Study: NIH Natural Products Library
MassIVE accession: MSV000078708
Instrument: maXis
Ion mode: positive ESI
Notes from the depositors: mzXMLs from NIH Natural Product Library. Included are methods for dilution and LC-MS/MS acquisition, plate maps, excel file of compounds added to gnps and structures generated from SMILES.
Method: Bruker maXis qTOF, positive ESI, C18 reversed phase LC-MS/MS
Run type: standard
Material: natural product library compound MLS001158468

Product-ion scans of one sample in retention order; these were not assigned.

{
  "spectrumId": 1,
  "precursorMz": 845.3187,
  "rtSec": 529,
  "peaks": [[843.648,0.32],[842.868,0.17],[842.669,0.25],[842.647,0.23],[787.595,0.30],[786.583,0.24],[785.593,0.34],[733.487,0.35],[674.469,0.24],[673.463,0.49],[621.375,0.18],[562.335,0.18],[561.334,0.64],[509.239,0.25],[449.211,0.20],[298.098,0.18],[297.098,0.46],[279.087,1.00],[261.070,0.19],[252.098,0.19],[251.093,0.21],[217.088,0.16],[215.071,0.19],[207.103,0.23],[190.092,0.17],[189.093,0.26],[186.126,0.24],[145.067,0.16]]
}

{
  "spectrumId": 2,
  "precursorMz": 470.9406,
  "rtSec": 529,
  "peaks": [[469.371,0.26],[469.323,0.21],[468.570,0.09],[468.434,0.10],[444.717,0.09],[404.252,0.08],[385.307,0.08],[317.999,0.12],[298.975,0.07],[288.040,0.14],[286.034,0.24],[281.124,0.15],[253.978,0.10],[252.060,0.14],[250.098,0.12],[228.951,0.14],[204.086,0.09],[180.040,0.08],[174.111,0.11],[173.122,0.15],[172.117,1.00],[171.135,0.09],[165.824,0.15],[159.966,0.10],[142.099,0.14],[129.987,0.14],[116.055,0.44],[115.949,0.07]]
}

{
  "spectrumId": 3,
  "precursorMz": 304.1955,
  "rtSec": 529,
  "peaks": [[290.175,0.19],[275.152,0.21],[272.127,0.35],[260.134,0.33],[249.787,0.04],[248.148,0.23],[246.114,0.24],[234.100,0.21],[216.059,0.15],[213.237,0.73],[212.233,1.00],[167.139,0.04],[161.101,0.04],[157.956,0.33]]
}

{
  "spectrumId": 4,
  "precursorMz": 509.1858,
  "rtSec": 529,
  "peaks": [[507.434,0.43],[507.331,0.57],[506.330,1.00],[469.296,0.43],[467.331,0.33],[441.299,0.33],[417.504,0.31],[397.276,0.52],[397.239,0.49],[389.185,0.41],[385.171,0.37],[374.288,0.37],[373.161,0.54],[372.162,0.54],[349.150,0.51],[348.154,0.46],[339.233,0.36],[327.038,0.47],[311.295,0.35],[288.118,0.39],[259.098,0.40],[240.159,0.45],[216.914,0.45],[208.043,0.52],[183.095,0.42],[172.113,0.54],[170.872,0.33],[135.001,0.53]]
}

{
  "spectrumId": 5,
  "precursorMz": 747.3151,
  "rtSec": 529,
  "peaks": [[745.559,1.00],[711.379,0.35],[710.381,0.30],[709.368,0.96],[693.359,0.59],[693.111,0.29],[635.445,0.73],[633.434,0.32],[584.634,0.28],[545.351,0.34],[524.332,0.44],[523.316,0.36],[522.377,0.36],[522.307,0.35],[521.300,0.41],[425.230,0.32],[411.184,0.29],[409.182,0.34],[348.195,0.36],[347.164,0.39],[345.216,0.31],[343.221,0.34],[335.205,0.28],[324.151,0.31],[251.085,0.29],[239.967,0.30],[197.073,0.28],[132.985,0.29]]
}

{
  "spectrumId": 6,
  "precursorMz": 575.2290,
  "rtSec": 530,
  "peaks": [[573.425,0.18],[572.893,0.08],[551.657,0.07],[538.308,0.07],[519.193,0.07],[498.213,0.07],[484.164,0.09],[468.798,0.08],[465.249,0.07],[464.304,0.62],[463.300,1.00],[433.755,0.07],[424.881,0.09],[414.224,0.07],[395.821,0.10],[379.229,0.08],[364.898,0.08],[355.929,0.08],[351.217,0.09],[351.180,0.26],[343.059,0.07],[341.134,0.07],[313.310,0.09],[304.836,0.07],[247.070,0.07],[153.089,0.09],[116.048,0.09],[115.115,0.11]]
}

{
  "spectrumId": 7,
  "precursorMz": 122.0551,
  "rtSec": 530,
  "peaks": [[120.084,0.14],[107.071,0.85],[106.066,1.00]]
}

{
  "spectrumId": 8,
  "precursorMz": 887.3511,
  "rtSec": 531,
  "peaks": [[885.667,0.75],[885.612,0.71],[777.555,0.54],[775.526,1.00],[773.526,0.57],[703.450,0.56],[664.394,0.95],[663.405,0.79],[647.408,0.90],[494.953,0.53],[485.273,0.68],[412.141,0.57],[392.171,0.91],[371.164,0.58],[363.197,0.54],[348.184,0.52],[328.912,0.52],[322.183,0.71],[321.148,0.65],[292.843,0.53],[279.155,0.52],[243.948,0.72],[227.202,0.52],[224.140,0.67],[224.116,0.57],[216.917,0.60],[139.125,0.70],[107.979,0.65]]
}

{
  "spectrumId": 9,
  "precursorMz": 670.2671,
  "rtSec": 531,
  "peaks": [[668.641,0.28],[667.550,0.21],[667.499,0.21],[667.103,0.23],[559.380,0.25],[558.379,0.53],[558.272,0.21],[531.381,0.19],[513.359,0.23],[478.144,0.19],[447.251,0.35],[446.236,0.61],[419.287,0.20],[334.121,0.19],[314.079,0.25],[312.291,0.29],[311.292,1.00],[295.119,0.20],[284.267,0.19],[283.261,0.61],[263.189,0.19],[250.177,0.21],[243.939,0.19],[226.960,0.20],[214.124,0.25],[171.067,0.21],[158.966,0.45],[130.973,0.20]]
}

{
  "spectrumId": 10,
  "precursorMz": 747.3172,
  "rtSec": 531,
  "peaks": [[745.642,0.21],[745.556,1.00],[711.381,0.25],[710.392,0.31],[709.375,0.53],[709.057,0.19],[693.331,0.23],[635.440,0.25],[634.435,0.20],[634.398,0.19],[633.430,0.42],[577.359,0.18],[524.327,0.19],[521.345,0.29],[521.311,0.32],[516.765,0.21],[423.229,0.20],[422.226,0.20],[388.851,0.18],[387.190,0.19],[319.242,0.19],[308.205,0.24],[270.988,0.19],[253.880,0.23],[226.949,0.26],[217.099,0.37],[185.887,0.18],[169.040,0.19]]
}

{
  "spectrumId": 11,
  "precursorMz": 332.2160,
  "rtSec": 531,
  "peaks": [[319.132,0.37],[315.162,0.43],[290.172,0.37],[286.155,0.36],[241.270,0.28],[240.297,0.17],[240.266,1.00],[177.791,0.29],[164.083,0.29],[158.186,0.30],[119.082,0.32],[115.863,0.04]]
}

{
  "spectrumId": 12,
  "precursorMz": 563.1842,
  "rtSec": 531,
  "peaks": [[561.534,0.34],[561.393,1.00],[561.239,0.45],[560.428,0.43],[560.395,0.37],[560.334,0.33],[559.425,0.34],[553.912,0.36],[550.064,0.42],[530.345,0.34],[518.327,0.53],[517.322,0.40],[451.521,0.39],[430.189,0.39],[409.760,0.48],[395.255,0.40],[357.155,0.46],[330.289,0.40],[282.273,0.44],[281.289,0.77],[278.019,0.37],[245.883,0.37],[243.073,0.37],[226.960,0.69],[226.940,0.74],[166.093,0.53],[158.963,0.41],[151.971,0.32]]
}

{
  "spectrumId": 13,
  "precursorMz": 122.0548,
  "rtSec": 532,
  "peaks": [[108.087,0.28],[107.075,0.92],[106.066,1.00],[105.950,0.19],[104.979,0.14],[104.049,0.28],[103.954,0.21]]
}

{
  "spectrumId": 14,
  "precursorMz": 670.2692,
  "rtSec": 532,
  "peaks": [[668.672,0.24],[668.618,0.30],[667.544,0.27],[667.427,0.26],[666.784,0.24],[559.413,0.24],[559.374,0.40],[558.375,1.00],[482.196,0.26],[476.357,0.27],[470.235,0.28],[447.257,0.28],[446.255,0.34],[428.248,0.27],[334.124,0.36],[318.919,0.24],[317.127,0.32],[312.297,0.38],[311.293,0.41],[283.252,0.48],[265.959,0.51],[264.939,0.26],[226.950,0.24],[188.925,0.24],[184.904,0.26],[157.117,0.27],[129.990,0.24],[122.100,0.25]]
}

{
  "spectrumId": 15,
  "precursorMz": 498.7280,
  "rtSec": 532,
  "peaks": [[496.855,0.32],[496.819,0.31],[496.566,0.40],[496.420,0.31],[496.321,1.00],[495.334,0.22],[478.458,0.44],[415.416,0.26],[415.149,0.37],[399.249,0.18],[382.897,0.21],[316.096,0.30],[315.177,0.19],[252.971,0.38],[228.259,0.21],[226.953,0.94],[224.934,0.19],[218.933,0.29],[203.007,0.18],[173.085,0.52],[158.970,0.45],[114.979,0.05],[109.064,0.42],[102.093,0.55]]
}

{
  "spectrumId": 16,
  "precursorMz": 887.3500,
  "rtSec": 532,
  "peaks": [[885.586,0.34],[884.626,0.52],[821.612,0.31],[776.523,0.36],[773.546,0.41],[663.396,0.43],[643.510,0.29],[551.433,0.29],[551.289,0.34],[533.258,0.38],[473.107,0.29],[470.222,0.32],[469.333,0.32],[465.165,0.32],[439.161,0.29],[421.151,0.44],[392.167,0.36],[310.299,0.36],[303.177,0.30],[279.188,0.36],[267.153,0.32],[253.063,0.30],[243.941,0.47],[226.952,1.00],[213.900,0.31],[207.140,0.31],[197.979,0.31],[122.098,0.34]]
}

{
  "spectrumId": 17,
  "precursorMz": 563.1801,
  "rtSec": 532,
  "peaks": [[561.527,0.45],[561.395,1.00],[561.349,0.69],[561.306,0.27],[560.810,0.31],[560.311,0.41],[559.435,0.27],[543.298,0.35],[539.330,0.46],[477.222,0.31],[466.303,0.32],[449.287,0.30],[432.235,0.30],[395.195,0.39],[359.309,0.30],[334.302,0.42],[310.313,0.35],[299.016,0.34],[282.303,0.33],[282.273,0.31],[233.111,0.30],[227.076,0.35],[226.955,0.53],[226.183,0.27],[162.991,0.30],[158.957,0.88],[158.861,0.31],[129.989,0.30]]
}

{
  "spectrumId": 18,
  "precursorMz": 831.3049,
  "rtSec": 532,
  "peaks": [[829.626,0.40],[720.478,0.83],[719.472,0.89],[618.389,0.40],[607.344,0.41],[575.426,0.39],[544.280,0.60],[533.338,0.40],[495.232,0.42],[455.327,0.41],[443.354,0.40],[418.200,0.48],[391.291,0.45],[388.937,0.38],[363.991,0.40],[362.925,0.45],[329.245,0.41],[283.076,0.38],[275.099,0.41],[270.972,0.58],[226.952,1.00],[218.921,0.53],[194.137,0.43],[174.928,0.43],[173.077,0.87],[172.115,0.41],[108.083,0.45],[96.926,0.53]]
}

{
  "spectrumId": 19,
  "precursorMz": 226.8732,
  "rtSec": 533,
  "peaks": [[211.120,0.14],[210.115,0.27],[210.092,0.40],[209.121,0.54],[199.118,0.43],[198.108,0.52],[197.111,0.58],[195.109,0.49],[185.104,0.52],[184.085,0.51],[183.092,0.82],[182.100,0.52],[170.082,1.00],[168.066,0.47],[159.961,0.65],[158.094,0.47],[153.070,0.52],[121.082,0.28],[120.022,0.52],[107.055,0.53]]
}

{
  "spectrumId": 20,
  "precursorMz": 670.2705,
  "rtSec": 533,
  "peaks": [[668.630,0.21],[667.947,0.20],[667.550,0.35],[666.780,0.27],[633.377,0.22],[587.781,0.25],[559.384,0.56],[558.379,0.97],[558.306,0.24],[495.299,0.25],[466.213,0.20],[447.252,0.27],[446.252,1.00],[335.136,0.20],[334.124,0.24],[328.191,0.19],[311.292,0.41],[283.264,0.25],[265.961,0.22],[226.950,0.33],[184.936,0.19],[179.001,0.20],[175.950,0.19],[158.972,0.35],[134.997,0.19],[126.834,0.23],[114.058,0.21],[107.965,0.19]]
}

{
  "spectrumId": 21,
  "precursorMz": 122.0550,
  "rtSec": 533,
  "peaks": [[120.084,0.23],[108.076,0.33],[107.959,0.08],[107.936,0.11],[107.073,0.78],[106.064,1.00],[103.956,0.23],[102.911,0.32]]
}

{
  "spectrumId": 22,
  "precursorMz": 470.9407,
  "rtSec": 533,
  "peaks": [[469.375,0.23],[469.323,0.22],[403.652,0.17],[364.325,0.20],[333.168,0.21],[329.175,0.34],[296.047,0.24],[286.034,0.23],[268.257,0.15],[252.051,0.18],[197.984,0.24],[174.115,0.19],[173.111,0.34],[172.117,1.00],[172.001,0.18],[158.961,0.21],[153.977,0.16],[140.106,0.17],[138.029,0.20],[135.006,0.18],[132.081,0.15],[129.149,0.17],[128.145,0.39],[121.861,0.21],[117.051,0.26],[116.055,0.74],[113.954,0.21],[107.051,0.18]]
}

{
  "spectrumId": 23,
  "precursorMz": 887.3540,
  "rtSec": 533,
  "peaks": [[869.880,0.35],[789.501,0.32],[776.552,0.34],[776.511,0.39],[775.536,1.00],[733.916,0.30],[686.150,0.31],[664.424,0.31],[663.422,0.33],[617.388,0.33],[589.331,0.34],[532.911,0.30],[433.302,0.33],[421.143,0.38],[405.919,0.31],[375.171,0.34],[309.990,0.31],[285.166,0.36],[279.165,0.30],[270.976,0.37],[257.307,0.40],[239.114,0.35],[226.949,0.75],[217.126,0.31],[216.919,0.38],[132.988,0.30],[127.894,0.29],[125.859,0.40]]
}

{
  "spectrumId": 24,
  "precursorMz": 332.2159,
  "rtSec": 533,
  "peaks": [[330.333,0.22],[330.080,0.29],[302.111,0.35],[296.148,0.05],[287.115,0.36],[276.101,0.44],[274.104,0.35],[270.763,0.20],[270.184,0.11],[240.268,1.00],[212.090,0.39],[188.018,0.08],[182.191,0.42],[170.095,0.31],[135.075,0.47],[119.082,0.45]]
}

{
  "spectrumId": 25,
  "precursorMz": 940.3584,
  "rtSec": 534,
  "peaks": [[937.687,0.23],[910.453,0.25],[881.656,0.20],[880.680,0.22],[768.522,0.40],[656.424,0.31],[518.124,0.20],[470.909,0.20],[469.338,0.23],[447.820,0.21],[406.946,0.21],[400.870,0.20],[392.169,0.31],[389.193,0.21],[362.931,0.29],[362.908,0.19],[328.152,0.20],[319.175,0.24],[318.163,0.24],[302.173,0.20],[300.171,0.20],[285.146,0.20],[265.958,0.20],[226.954,1.00],[161.971,0.21],[158.964,0.23],[143.858,0.24],[135.912,0.20]]
}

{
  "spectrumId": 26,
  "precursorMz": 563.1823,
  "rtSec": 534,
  "peaks": [[561.401,1.00],[561.282,0.63],[560.519,0.27],[560.387,0.45],[560.067,0.35],[525.302,0.34],[515.306,0.31],[499.383,0.39],[481.283,0.44],[481.021,0.31],[453.512,0.48],[443.933,0.46],[393.212,0.50],[371.215,0.43],[358.144,0.30],[283.287,0.39],[282.274,0.28],[281.294,0.30],[280.257,0.31],[266.178,0.32],[226.948,0.60],[222.063,0.40],[215.089,0.48],[204.960,0.30],[200.861,0.34],[187.950,0.29],[158.964,0.95],[148.990,0.42]]
}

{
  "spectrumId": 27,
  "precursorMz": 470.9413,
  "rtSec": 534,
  "peaks": [[469.381,0.39],[469.330,0.23],[468.059,0.13],[387.248,0.13],[371.242,0.13],[330.171,0.12],[329.175,0.11],[288.019,0.15],[286.034,0.12],[268.036,0.12],[236.038,0.14],[205.979,0.12],[197.981,0.21],[174.107,0.15],[173.120,0.27],[172.114,1.00],[150.073,0.13],[139.927,0.13],[137.000,0.12],[129.142,0.12],[128.832,0.14],[128.141,0.27],[123.114,0.12],[119.089,0.14],[118.047,0.11],[117.058,0.16],[116.053,0.53],[107.893,0.14]]
}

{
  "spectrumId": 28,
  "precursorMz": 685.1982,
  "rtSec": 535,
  "peaks": [[683.626,0.59],[683.524,0.98],[683.449,0.88],[683.429,1.00],[682.038,0.68],[660.965,0.55],[652.468,0.55],[642.431,0.61],[635.278,0.70],[620.382,0.55],[608.399,0.64],[597.326,0.62],[574.334,0.65],[459.337,0.55],[440.213,0.65],[420.234,0.91],[381.376,0.58],[380.351,0.56],[372.174,0.62],[359.030,0.55],[355.064,0.59],[341.021,0.61],[308.140,0.70],[267.003,0.65],[260.738,0.59],[226.953,0.71],[149.041,0.70],[107.965,0.77]]
}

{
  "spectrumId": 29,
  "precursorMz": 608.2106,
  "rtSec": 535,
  "peaks": [[606.435,0.64],[605.430,1.00],[605.368,0.33],[576.392,0.34],[566.276,0.66],[565.279,0.56],[564.274,0.40],[540.357,0.33],[523.222,0.41],[335.064,0.75],[333.075,0.62],[333.048,0.44],[318.052,0.31],[317.055,0.54],[316.053,0.31],[315.054,0.35],[311.296,0.62],[301.074,0.31],[300.698,0.31],[300.067,0.35],[298.301,0.31],[283.270,0.55],[282.270,0.43],[272.071,0.34],[266.993,0.35],[133.103,0.34],[129.990,0.34],[101.120,0.32]]
}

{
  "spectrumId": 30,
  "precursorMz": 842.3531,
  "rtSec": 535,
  "peaks": [[786.589,0.32],[785.592,0.60],[733.475,0.23],[731.510,0.25],[730.516,0.19],[674.465,0.22],[673.464,0.67],[618.387,0.17],[561.346,0.25],[509.243,0.24],[463.266,0.17],[409.210,0.24],[362.933,0.21],[298.112,0.17],[297.098,0.45],[295.092,0.16],[280.087,0.21],[279.086,1.00],[261.074,0.26],[251.090,0.35],[235.098,0.47],[233.078,0.35],[226.951,0.58],[225.059,0.19],[207.104,0.39],[205.082,0.26],[118.076,0.16],[105.075,0.17]]
}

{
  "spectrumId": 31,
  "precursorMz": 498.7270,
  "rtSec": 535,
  "peaks": [[496.829,0.63],[495.605,0.34],[495.570,0.23],[495.255,0.22],[491.802,0.31],[457.309,0.28],[455.349,0.30],[360.325,0.26],[353.175,0.23],[308.846,0.17],[275.262,0.09],[267.098,0.15],[266.165,0.04],[251.988,0.41],[234.069,0.10],[234.039,0.20],[226.951,0.55],[219.145,0.24],[216.920,0.34],[205.088,0.20],[193.087,0.23],[182.950,0.04],[177.091,0.40],[176.972,0.24],[165.094,0.28],[158.964,1.00],[118.104,0.21],[107.080,0.37]]
}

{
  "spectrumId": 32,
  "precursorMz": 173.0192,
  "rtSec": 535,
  "peaks": [[160.100,0.54],[159.094,0.99],[158.083,0.71],[157.089,0.61],[156.078,0.84],[155.066,0.49],[148.117,1.00],[145.073,0.50],[131.069,0.59],[130.062,0.40],[129.071,0.54],[116.056,0.60],[115.055,0.44],[105.069,0.70],[102.047,0.60]]
}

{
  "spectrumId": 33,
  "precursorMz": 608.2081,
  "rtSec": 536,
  "peaks": [[606.411,0.36],[605.416,0.91],[569.554,0.30],[566.279,1.00],[565.262,0.49],[563.604,0.32],[524.216,0.29],[506.192,0.28],[403.828,0.28],[402.165,0.28],[369.341,0.36],[369.223,0.31],[355.073,0.28],[335.068,0.74],[334.070,0.48],[333.070,0.31],[317.201,0.30],[317.057,0.88],[315.058,0.35],[310.302,0.28],[284.027,0.30],[283.261,0.28],[265.974,0.33],[257.074,0.27],[255.226,0.33],[226.950,0.32],[220.762,0.30],[135.078,0.36]]
}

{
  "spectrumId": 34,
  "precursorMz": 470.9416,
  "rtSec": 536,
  "peaks": [[469.416,0.13],[469.328,0.29],[469.240,0.11],[469.126,0.12],[427.255,0.17],[374.165,0.13],[368.328,0.13],[355.189,0.11],[329.174,0.13],[314.061,0.15],[288.023,0.13],[287.024,0.09],[286.044,0.11],[252.072,0.12],[251.997,0.10],[251.794,0.15],[218.073,0.12],[210.069,0.10],[204.086,0.15],[172.116,1.00],[172.000,0.12],[132.990,0.14],[130.062,0.11],[129.988,0.11],[128.142,0.15],[118.048,0.14],[117.060,0.19],[116.054,0.73]]
}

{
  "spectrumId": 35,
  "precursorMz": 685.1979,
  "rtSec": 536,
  "peaks": [[683.547,0.64],[683.430,0.61],[682.785,0.58],[648.893,0.64],[625.492,0.72],[584.874,0.58],[574.328,0.92],[514.320,0.81],[474.326,0.57],[458.236,0.57],[404.192,0.54],[379.330,0.64],[377.201,0.67],[372.166,0.57],[343.122,0.67],[330.246,0.60],[311.288,0.60],[299.047,0.63],[284.282,0.56],[283.270,0.72],[280.143,0.81],[247.054,0.63],[228.954,0.56],[226.953,1.00],[209.109,0.54],[184.896,0.54],[149.041,0.60],[147.067,0.54]]
}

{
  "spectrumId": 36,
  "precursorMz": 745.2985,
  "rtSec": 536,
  "peaks": [[743.526,0.37],[742.521,0.76],[716.762,0.36],[709.387,0.74],[680.491,0.33],[634.438,0.66],[633.444,0.58],[630.394,0.33],[523.308,0.33],[522.321,0.40],[521.307,0.43],[506.335,0.40],[498.884,0.35],[470.329,0.33],[410.180,0.33],[409.181,1.00],[389.145,0.36],[299.219,0.32],[297.249,0.32],[279.165,0.40],[270.980,0.42],[265.961,0.48],[226.946,0.59],[210.077,0.35],[200.085,0.45],[182.073,0.37],[158.971,0.44],[98.984,0.42]]
}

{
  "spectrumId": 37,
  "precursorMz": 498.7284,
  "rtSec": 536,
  "peaks": [[496.322,0.35],[465.216,0.29],[458.428,0.12],[458.373,0.34],[457.359,0.37],[405.445,0.32],[397.061,0.10],[361.201,0.43],[351.098,0.29],[346.215,0.25],[318.940,0.27],[295.026,0.37],[266.122,0.34],[265.110,0.10],[253.066,0.23],[233.999,0.22],[226.948,0.72],[223.146,0.24],[212.165,0.29],[209.014,0.38],[182.092,0.26],[182.038,0.28],[172.121,0.32],[160.077,0.17],[158.962,1.00],[149.128,0.14],[116.056,0.35],[104.995,0.34]]
}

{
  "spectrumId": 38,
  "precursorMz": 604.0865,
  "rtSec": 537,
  "peaks": [[602.438,0.36],[566.264,0.50],[565.262,0.56],[563.274,0.95],[557.394,0.20],[547.288,0.22],[547.239,0.23],[535.403,0.35],[467.167,0.19],[376.274,0.20],[335.069,0.50],[333.068,1.00],[326.333,0.18],[320.029,0.18],[319.038,0.26],[317.057,0.41],[316.066,0.20],[315.059,0.97],[302.035,0.20],[299.025,0.46],[297.102,0.20],[269.105,0.18],[265.094,0.21],[255.070,0.20],[237.100,0.34],[191.138,0.22],[185.939,0.19],[105.030,0.17]]
}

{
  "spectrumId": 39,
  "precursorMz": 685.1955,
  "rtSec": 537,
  "peaks": [[683.450,1.00],[683.035,0.65],[682.895,0.56],[682.006,0.56],[660.867,0.70],[649.882,0.76],[628.532,0.65],[551.438,0.65],[522.850,0.72],[492.335,0.55],[489.399,0.76],[452.329,0.55],[389.161,0.61],[343.144,0.73],[320.239,0.86],[304.874,0.56],[298.923,0.73],[286.027,0.77],[283.257,0.56],[281.150,0.56],[243.942,0.69],[232.139,0.59],[226.950,0.76],[214.966,0.58],[197.107,0.70],[176.147,0.55],[139.913,0.62],[121.069,0.65]]
}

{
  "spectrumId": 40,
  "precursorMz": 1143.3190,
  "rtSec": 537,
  "peaks": [[1023.762,0.62],[914.679,0.50],[899.591,0.63],[866.507,0.54],[865.524,0.59],[818.660,0.61],[729.259,0.51],[664.525,0.56],[612.844,0.52],[602.336,0.59],[563.203,0.50],[509.336,0.54],[499.391,0.51],[471.371,0.51],[469.933,0.56],[447.891,0.57],[430.921,0.55],[421.144,0.93],[391.292,0.59],[378.919,0.51],[362.940,0.61],[359.392,0.49],[315.074,0.59],[311.920,0.63],[277.133,0.55],[265.955,0.54],[226.954,0.94],[219.173,1.00]]
}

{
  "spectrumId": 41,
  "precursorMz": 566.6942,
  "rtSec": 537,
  "peaks": [[565.155,0.12],[564.866,0.22],[564.649,0.15],[564.395,0.34],[564.389,0.39],[564.367,0.48],[563.372,0.67],[563.288,0.22],[497.773,0.28],[497.396,0.16],[496.389,0.19],[471.094,0.11],[469.316,0.14],[373.276,0.24],[371.160,0.14],[326.333,0.17],[310.317,0.16],[283.293,0.18],[283.263,0.21],[282.289,0.22],[282.025,0.08],[237.112,0.15],[227.953,0.11],[226.951,1.00],[219.018,0.23],[184.879,0.13],[158.963,0.20],[122.100,0.32]]
}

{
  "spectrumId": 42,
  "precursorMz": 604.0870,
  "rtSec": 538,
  "peaks": [[602.394,0.31],[601.459,0.67],[565.269,0.75],[564.269,0.32],[563.265,0.81],[546.350,0.29],[521.216,0.31],[505.197,0.32],[449.135,0.28],[336.069,0.28],[335.064,0.65],[334.071,0.61],[333.064,0.83],[317.047,0.83],[316.070,0.46],[315.056,1.00],[301.030,0.28],[299.015,0.74],[287.104,0.29],[271.071,0.28],[257.058,0.28],[237.103,0.36],[220.056,0.34],[200.985,0.33],[197.975,0.33],[191.145,0.34],[158.966,0.28],[157.102,0.31]]
}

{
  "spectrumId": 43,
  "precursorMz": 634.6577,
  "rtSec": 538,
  "peaks": [[632.425,0.37],[631.440,0.54],[601.369,0.28],[598.916,0.24],[592.359,0.23],[591.355,0.25],[549.425,0.28],[531.374,0.40],[503.295,0.21],[475.318,0.25],[474.296,0.28],[459.093,0.21],[419.263,0.28],[405.413,0.25],[313.272,0.30],[311.287,0.25],[309.150,0.25],[301.962,0.21],[283.267,0.26],[273.168,0.26],[272.137,0.31],[272.074,0.32],[241.044,0.26],[226.949,1.00],[217.084,0.29],[216.932,0.25],[158.963,0.49],[107.071,0.31]]
}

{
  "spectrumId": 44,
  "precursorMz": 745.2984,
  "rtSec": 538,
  "peaks": [[725.812,0.61],[709.460,0.56],[709.375,0.83],[693.346,0.46],[636.019,0.50],[635.424,0.66],[633.458,0.74],[633.419,0.98],[595.274,0.49],[524.317,0.44],[522.308,0.49],[521.305,1.00],[503.313,0.63],[491.351,0.46],[409.187,0.79],[391.288,0.45],[388.851,0.49],[371.164,0.54],[362.955,0.45],[312.290,0.51],[270.982,0.60],[265.963,0.59],[255.942,0.48],[226.954,0.91],[220.952,0.53],[161.114,0.95],[148.044,0.51],[143.886,0.49]]
}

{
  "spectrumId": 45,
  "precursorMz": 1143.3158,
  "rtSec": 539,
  "peaks": [[1017.736,0.33],[902.586,0.30],[865.527,0.34],[847.793,0.35],[817.881,0.28],[729.314,0.32],[675.334,0.42],[528.867,0.31],[498.907,0.38],[447.911,0.28],[430.918,0.31],[425.124,0.32],[422.260,0.34],[375.152,0.31],[373.927,0.33],[357.072,0.33],[311.939,0.30],[300.974,0.32],[294.940,0.34],[279.162,0.42],[265.963,0.28],[256.956,0.29],[226.954,1.00],[209.044,0.36],[164.116,0.40],[162.055,0.33],[158.962,0.28],[145.825,0.30]]
}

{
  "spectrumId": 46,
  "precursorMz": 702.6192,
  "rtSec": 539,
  "peaks": [[702.618,0.18],[700.491,0.22],[699.004,0.17],[688.117,0.16],[670.450,0.16],[669.958,0.45],[669.472,0.34],[647.577,0.17],[616.442,0.21],[608.758,0.19],[521.374,0.19],[513.406,0.17],[474.332,0.41],[371.172,0.21],[362.921,0.26],[338.303,0.18],[322.291,0.18],[228.967,0.16],[226.952,1.00],[217.047,0.17],[216.926,0.16],[203.237,0.19],[174.942,0.20],[159.969,0.21],[158.964,0.17],[145.971,0.18],[137.056,0.21],[122.094,0.21]]
}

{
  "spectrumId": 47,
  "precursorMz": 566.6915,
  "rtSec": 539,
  "peaks": [[565.166,0.17],[564.579,0.22],[564.476,0.22],[564.361,0.29],[563.936,0.19],[563.380,0.72],[523.370,0.22],[523.257,0.13],[469.321,0.23],[428.224,0.12],[423.156,0.15],[409.117,0.18],[405.791,0.16],[362.929,0.16],[345.227,0.17],[323.120,0.15],[315.329,0.21],[312.315,0.17],[226.951,1.00],[184.891,0.12],[181.097,0.22],[174.082,0.19],[158.964,0.69],[152.143,0.22],[152.089,0.14],[129.989,0.24],[127.110,0.16],[122.095,0.22]]
}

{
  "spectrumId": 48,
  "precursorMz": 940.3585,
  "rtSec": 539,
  "peaks": [[844.592,0.16],[829.591,0.18],[769.517,0.27],[768.541,0.25],[576.430,0.19],[466.875,0.18],[461.964,0.17],[447.909,0.21],[437.199,0.16],[430.907,0.23],[401.944,0.33],[385.089,0.19],[376.221,0.21],[374.153,0.26],[347.242,0.21],[347.175,0.21],[346.164,0.17],[333.106,0.20],[328.153,0.18],[319.119,0.21],[282.143,0.16],[258.167,0.16],[242.924,0.29],[226.951,1.00],[197.974,0.21],[158.964,0.17],[147.087,0.17],[106.952,0.17]]
}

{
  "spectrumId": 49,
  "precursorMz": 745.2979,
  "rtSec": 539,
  "peaks": [[720.499,0.59],[709.395,0.90],[709.356,0.45],[706.433,0.45],[693.406,0.47],[693.361,0.53],[679.468,0.51],[633.427,0.67],[573.371,0.49],[521.304,1.00],[430.917,0.45],[410.181,0.56],[391.466,0.58],[377.078,0.51],[372.385,0.50],[345.372,0.57],[265.966,0.45],[252.883,0.46],[247.143,0.47],[235.130,0.46],[210.185,0.49],[202.990,0.50],[158.961,0.73],[151.148,0.55],[135.006,0.56],[129.987,0.53],[121.078,0.65],[106.946,0.50]]
}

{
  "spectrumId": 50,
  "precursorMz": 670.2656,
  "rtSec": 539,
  "peaks": [[668.467,0.25],[667.494,0.24],[667.441,0.29],[628.563,0.27],[554.875,0.21],[546.352,0.26],[470.413,0.25],[458.271,0.24],[445.264,0.24],[414.262,0.27],[387.240,0.23],[385.070,0.26],[357.143,0.24],[312.295,0.61],[311.289,0.52],[294.942,0.26],[284.272,0.58],[283.261,1.00],[265.205,0.22],[231.201,0.22],[226.958,0.58],[205.962,0.21],[203.107,0.26],[199.082,0.27],[152.998,0.23],[138.008,0.26],[129.985,0.25],[107.969,0.24]]
}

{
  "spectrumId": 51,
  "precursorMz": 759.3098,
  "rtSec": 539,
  "peaks": [[757.596,0.42],[757.529,0.77],[757.438,0.44],[740.845,0.47],[740.482,0.49],[648.449,0.59],[647.450,0.57],[615.385,0.48],[535.328,0.47],[517.314,0.60],[372.251,0.48],[362.927,0.47],[357.136,0.48],[336.223,0.42],[325.095,0.42],[291.156,0.55],[287.109,0.48],[279.195,0.43],[265.957,0.44],[262.222,0.42],[247.133,0.42],[230.249,0.53],[226.953,1.00],[216.919,0.67],[173.091,0.49],[170.857,0.46],[158.966,0.45],[129.987,0.42]]
}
